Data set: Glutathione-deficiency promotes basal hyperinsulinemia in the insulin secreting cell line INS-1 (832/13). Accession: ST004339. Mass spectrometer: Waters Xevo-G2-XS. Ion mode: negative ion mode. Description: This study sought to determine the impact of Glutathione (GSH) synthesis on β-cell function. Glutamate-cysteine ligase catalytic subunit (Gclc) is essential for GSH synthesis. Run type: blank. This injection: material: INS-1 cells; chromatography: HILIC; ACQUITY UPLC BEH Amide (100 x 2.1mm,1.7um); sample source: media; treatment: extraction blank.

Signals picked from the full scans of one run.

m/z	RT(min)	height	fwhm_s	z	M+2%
619.018	5.07	3.4e6	17	1	2
701.024	5.07	3.0e6	17	1	3
537.017	5.07	2.3e6	18	1	2
783.028	5.07	1.6e6	17	1	3
455.014	5.07	1.5e6	19	1	-
687.006	5.07	4.3e5	15	1	3
605.003	5.07	3.6e5	15	1	2
769.012	5.07	2.5e5	15	1	4
523.000	5.07	2.4e5	17	1	3
851.015	5.07	1.8e5	17	-	-
933.019	5.07	1.7e5	16	1	6
440.996	5.07	1.4e5	15	-	-
1015.022	5.07	1.2e5	16	1	7
701.290	5.07	1.2e5	16	1	-
619.273	5.07	1.1e5	17	-	-
1097.025	5.07	9.8e4	16	1	9
537.250	5.07	8.5e4	15	-	-
1179.029	5.07	7.7e4	16	1	10
672.992	5.07	5.9e4	9	1	-
469.528	5.09	1.3e5	16	-	-
1150.021	5.09	8.7e4	18	-	-
305.024	5.10	6.6e6	19	-	-
387.028	5.10	9.4e6	19	-	-
865.032	5.12	1.0e6	16	1	-
947.036	5.12	8.5e5	16	-	-
1029.039	5.12	6.3e5	16	1	6
1111.042	5.12	4.4e5	15	1	8
1193.044	5.12	3.3e5	15	1	-
388.029	5.13	6.7e5	19	-	-
469.248	5.14	5.0e5	18	1	-
389.030	5.15	1.2e5	19	-	-
634.040	5.16	1.6e6	16	-	-
470.032	5.16	8.1e5	18	-	-
633.289	5.16	6.1e5	16	-	-
553.036	5.16	2.2e5	17	-	-
797.558	5.16	8.0e4	14	-	-
716.807	5.16	6.0e4	13	-	-
715.043	5.16	1.2e7	16	-	-
469.425	5.16	1.8e5	18	-	-
715.656	5.16	1.5e5	15	1	-
879.345	5.17	2.0e5	14	-	-
551.573	5.17	1.5e5	16	1	-
469.031	5.17	9.8e6	18	-	-
879.048	5.17	5.0e6	15	-	-
1125.057	5.17	1.6e6	13	1	7
551.270	5.17	5.8e5	17	-	-
551.034	5.18	1.1e7	18	-	-
961.052	5.18	3.4e6	14	-	-
948.037	5.18	1.5e5	16	-	-
881.049	5.18	1.9e5	15	-	-
716.040	5.19	1.8e6	15	1	2
962.055	5.19	6.2e5	14	1	-
633.499	5.19	2.3e5	16	-	-
961.363	5.19	1.4e5	13	-	-
633.036	5.20	1.2e7	17	-	-
797.042	5.20	6.5e6	15	1	4
1043.053	5.20	2.6e6	14	1	5
552.035	5.20	1.2e6	17	-	-
880.050	5.20	7.1e5	15	-	-
715.309	5.20	6.4e5	16	-	-
635.040	5.20	3.3e5	16	1	-
797.327	5.20	2.8e5	15	-	-
551.462	5.20	2.1e5	17	-	-
715.531	5.20	2.0e5	16	-	-
387.384	5.20	2.0e5	19	-	-
633.612	5.20	1.6e5	16	-	-
471.033	5.20	1.5e5	18	-	-
1043.381	5.20	8.1e4	12	-	-
1067.015	5.23	4.6e5	18	1	6
1149.019	5.23	3.5e5	18	-	-
985.011	5.23	5.3e5	19	1	5
903.007	5.24	4.8e5	19	1	5
141.016	5.24	2.8e6	23	1	1
821.002	5.24	4.5e5	5	1	5
970.993	5.24	1.7e5	4	1	7
738.998	5.25	4.0e5	4	1	4
888.990	5.25	1.7e5	4	1	6
806.987	5.25	1.5e5	4	1	5
656.996	5.25	2.8e5	4	1	4
574.990	5.25	1.6e5	4	1	9
724.982	5.25	1.4e5	4	1	4
1090.976	5.25	6.1e4	3	1	11
1172.979	5.25	5.1e4	3	1	12
642.980	5.26	8.6e4	4	1	4
427.017	5.26	6.9e4	5	1	-
345.013	5.26	6.5e4	6	-	-
509.019	5.26	6.1e4	5	1	-
492.987	5.26	5.1e4	5	1	-
410.985	5.26	5.4e4	7	-	-
127.001	5.28	2.0e5	7	-	-
442.130	5.30	7.1e4	2	1	-
319.094	5.30	5.2e4	4	1	6
251.097	5.31	2.0e5	3	-	-
360.127	5.31	1.5e5	2	1	2
278.124	5.31	6.8e4	2	-	-
281.106	5.31	3.7e5	2	1	4
342.120	5.37	3.3e5	2	1	2
424.122	5.37	1.0e5	3	1	4
222.076	5.37	9.8e4	2	-	-
298.130	5.37	8.8e4	2	1	2
237.090	5.39	3.9e5	7	1	-
259.090	5.49	5.2e5	3	1	1
118.049	5.49	3.6e5	3	1	1
200.053	5.49	1.2e5	3	1	-
251.097	5.58	2.4e5	5	-	-
281.106	5.58	4.7e5	4	1	3
562.164	5.58	1.4e5	2	1	10
172.033	5.59	1.9e5	3	2	-
367.059	5.59	1.8e5	3	1	8
345.078	5.59	8.8e4	3	1	8
216.100	5.67	6.7e5	2	1	1
195.089	5.70	8.7e4	4	1	-
341.107	5.75	8.3e4	3	1	3
404.103	5.75	7.7e4	3	1	3
377.084	5.75	5.7e4	3	1	30
193.063	5.78	1.3e5	3	1	-
253.087	5.79	1.3e5	2	1	4
332.089	5.81	5.4e4	1	1	-
313.435	5.82	7.4e4	7	-	-
227.066	5.83	5.4e4	4	1	-
314.114	5.83	3.3e5	6	1	-
145.063	5.84	3.4e6	6	1	1
145.286	5.84	8.5e4	2	-	-
481.165	5.84	7.6e4	4	1	3
127.051	5.84	1.4e6	4	-	-
128.035	5.84	3.2e5	3	1	-
109.039	5.84	1.3e5	4	1	-
265.083	5.85	4.3e5	2	1	1
313.113	5.86	2.9e6	7	-	-
230.037	5.88	7.4e4	6	-	-
322.112	5.93	3.9e5	5	1	-
154.061	5.93	3.7e5	8	1	-
230.037	5.93	5.8e4	6	-	-
272.086	5.94	5.1e4	7	-	-
122.070	5.99	9.4e4	3	1	-
334.113	5.99	5.3e4	3	1	-
448.152	6.03	9.7e4	2	1	4
457.155	6.03	6.6e4	2	1	4
343.113	6.04	1.2e5	4	1	-
583.198	6.05	1.1e6	3	1	4
463.156	6.05	3.4e5	4	1	2
280.105	6.05	3.0e6	4	1	1
160.062	6.05	1.3e6	3	1	1
236.076	6.05	1.2e5	4	-	-
280.410	6.05	6.7e4	3	1	-
362.106	6.05	6.6e4	4	1	-
886.292	6.05	6.2e4	3	1	8
583.441	6.06	5.8e4	3	1	-
365.081	6.11	5.1e4	6	1	-
179.055	6.15	2.2e5	3	1	1
154.060	6.15	1.1e5	9	1	-
378.150	6.18	5.2e5	2	1	2
367.106	6.18	5.9e4	3	1	4
172.957	6.23	6.0e4	12	-	-
589.233	6.29	8.0e4	3	-	-
590.239	6.29	1.9e5	3	-	-
237.090	6.30	1.4e5	18	1	4
416.144	6.30	2.3e5	3	1	2
389.126	6.30	1.8e5	3	-	-
591.247	6.30	1.6e5	3	1	6
499.216	6.30	1.4e5	3	-	-
415.142	6.30	1.2e5	3	-	-
388.121	6.30	9.7e4	3	-	-
498.215	6.30	6.9e4	3	-	-
413.171	6.31	4.3e5	3	-	-
412.165	6.31	2.2e5	3	-	-
353.150	6.31	2.0e5	3	1	1
352.146	6.31	1.2e5	2	-	-
399.154	6.31	7.0e4	3	-	-
266.087	6.33	7.2e5	3	1	1
146.045	6.33	4.7e5	3	1	1
555.166	6.33	9.0e4	2	1	4
288.087	6.37	6.1e4	2	-	-
151.061	6.38	6.5e4	2	-	-
263.126	6.40	9.4e4	2	1	-
307.118	6.40	3.6e6	2	1	2
187.073	6.40	1.9e6	3	1	1
217.082	6.40	3.2e5	2	1	1
145.061	6.40	3.1e5	2	-	-
637.220	6.40	2.9e5	3	1	4
180.088	6.40	2.5e5	3	1	1
545.214	6.40	1.6e5	3	1	9
307.441	6.40	9.4e4	2	1	-
308.284	6.40	8.9e4	2	-	-
290.089	6.40	7.5e4	2	1	2
389.117	6.40	6.5e4	3	-	-
143.081	6.40	5.8e4	3	1	-
187.320	6.40	5.3e4	3	-	-
623.223	6.41	7.7e4	2	1	5
451.174	6.42	1.4e5	2	1	3
495.164	6.42	2.2e5	2	1	3
367.106	6.43	2.4e6	3	1	2
366.110	6.43	5.4e5	3	-	-
367.456	6.43	5.4e4	3	-	-
697.209	6.44	9.7e4	2	1	6
352.996	6.62	6.2e4	2	1	50
172.958	6.90	1.1e5	31	-	-
154.946	6.90	5.6e4	31	-	-
239.017	6.95	4.3e5	3	1	8
120.011	6.95	6.6e4	3	1	4
219.563	6.97	9.5e4	2	2	-
440.132	6.97	2.1e6	2	1	2
440.345	6.97	1.4e5	2	1	-
477.190	6.97	5.7e4	1	1	-
538.100	6.98	1.6e5	1	-	-
396.141	6.98	5.3e4	2	1	-
194.926	7.00	5.4e5	3	-	-
236.882	7.00	3.8e5	3	-	-
98.956	7.00	1.7e5	3	-	-
216.907	7.00	5.2e4	3	-	-
96.961	7.01	2.1e6	4	-	-
79.956	7.01	7.2e4	3	-	-
174.935	7.05	5.5e5	8	1	6
252.914	7.07	7.4e4	6	1	-
238.891	7.09	1.6e6	2	-	-
260.872	7.09	5.5e4	3	-	-
389.049	7.10	1.7e5	4	1	5
325.183	7.11	7.2e4	4	1	5
291.084	7.12	6.4e5	2	1	-
234.914	7.13	5.2e4	1	-	-
239.173	7.14	5.5e4	10	-	-
238.891	7.15	2.1e6	14	-	-
254.914	7.15	1.5e5	8	-	-
236.901	7.16	5.1e5	6	-	-
652.757	7.16	9.0e4	3	1	9
414.846	7.16	2.7e6	4	1	5
334.880	7.16	4.6e5	4	-	-
158.924	7.16	4.3e5	4	1	1
298.859	7.16	3.9e5	3	-	-
280.849	7.16	2.7e5	3	-	-
415.051	7.16	1.7e5	3	-	-
554.779	7.16	1.2e5	3	1	10
418.882	7.16	1.0e5	4	1	7
474.812	7.16	8.7e4	4	1	-
426.817	7.16	7.2e4	4	1	-
436.824	7.16	6.5e4	3	-	-
260.939	7.16	6.2e4	5	-	-
176.936	7.17	2.2e6	5	1	1
78.959	7.17	1.3e6	6	-	-
316.870	7.17	5.0e5	4	-	-
278.951	7.17	3.2e5	5	-	-
634.746	7.17	2.4e5	3	1	7
415.217	7.17	5.7e4	3	-	-
96.967	7.17	6.5e5	7	-	-
194.946	7.17	3.8e5	6	-	-
376.836	7.17	5.9e4	5	-	-
177.176	7.17	5.7e4	5	-	-
307.149	7.20	5.7e4	5	1	3
291.084	7.22	1.7e5	5	1	2
433.135	7.22	1.1e5	3	1	3
335.158	7.23	2.4e5	3	1	2
215.114	7.23	1.0e5	3	1	-
401.068	7.30	2.2e5	3	1	8
254.911	7.38	8.9e4	10	-	-
307.149	7.41	1.9e5	3	1	2
187.107	7.41	9.5e4	3	1	-
401.068	7.41	7.0e4	3	-	-
426.022	7.42	5.5e4	3	-	-
254.914	7.45	8.8e4	3	-	-
374.847	7.46	5.7e4	24	-	-
238.891	7.47	2.5e5	6	-	-
314.880	7.47	8.2e4	24	-	-
296.869	7.48	1.4e5	24	-	-
254.914	7.49	8.7e4	2	-	-
196.975	7.64	9.9e4	2	1	12
325.183	7.68	1.2e5	24	1	4
174.946	7.68	1.4e5	27	-	-
294.879	7.70	5.7e4	15	1	-
234.914	7.71	2.1e5	19	-	-
563.121	7.73	1.1e6	2	1	9
527.118	7.73	1.9e5	3	1	9
571.108	7.73	9.7e4	3	1	10
483.126	7.73	8.1e4	3	1	10
248.076	7.73	5.0e4	3	1	-
401.069	7.76	5.3e4	6	1	10
186.123	7.77	1.8e5	4	1	-
191.020	7.78	1.1e5	14	-	-
610.111	7.79	5.8e4	2	1	11
477.189	7.84	1.3e5	7	1	-
173.104	7.84	8.8e5	3	1	-
469.204	7.84	3.8e5	3	1	3
131.081	7.84	3.5e5	3	1	-
307.149	7.84	1.4e5	3	1	2
318.856	7.93	2.0e5	2	-	-
238.891	7.93	6.2e4	2	-	-
234.914	7.93	1.1e5	3	-	-
174.946	7.93	7.3e4	3	-	-
307.150	7.99	5.5e5	3	1	2
145.098	8.00	2.2e6	3	1	-
191.020	8.22	1.8e5	52	-	-
234.914	8.31	1.3e5	23	-	-
174.946	8.35	7.2e4	26	-	-
343.994	8.42	7.1e4	15	1	2
237.090	8.42	7.0e4	94	-	-
196.992	9.35	6.8e4	64	-	-
154.946	9.54	1.1e5	62	1	6
172.958	9.55	3.2e5	58	-	-
232.925	9.56	1.4e5	54	-	-
292.891	9.56	7.1e4	42	-	-
325.184	9.70	1.9e6	13	1	5
339.200	9.71	3.8e5	10	1	4
337.204	9.71	2.4e5	9	1	-
311.167	9.71	1.7e5	11	1	4
293.180	9.71	1.4e5	9	1	-
381.230	9.71	1.3e5	9	1	-
425.257	9.71	5.6e4	10	1	7
255.232	9.76	3.9e5	16	-	-
281.247	9.76	1.6e5	14	1	-
94.980	10.08	7.0e5	29	-	-
76.969	10.08	2.5e5	25	-	-
196.992	10.08	1.8e5	15	1	-
172.958	10.09	2.4e5	16	-	-
119.017	10.09	1.7e5	28	-	-
232.925	10.12	5.8e4	23	-	-
255.232	10.21	3.0e5	4	-	-
237.090	10.30	1.1e5	61	-	-
255.232	10.79	2.0e5	9	-	-
255.235	10.92	2.0e5	2	-	-
255.235	11.00	2.2e5	6	-	-
255.232	11.70	2.3e5	27	-	-
255.235	11.75	2.3e5	3	-	-
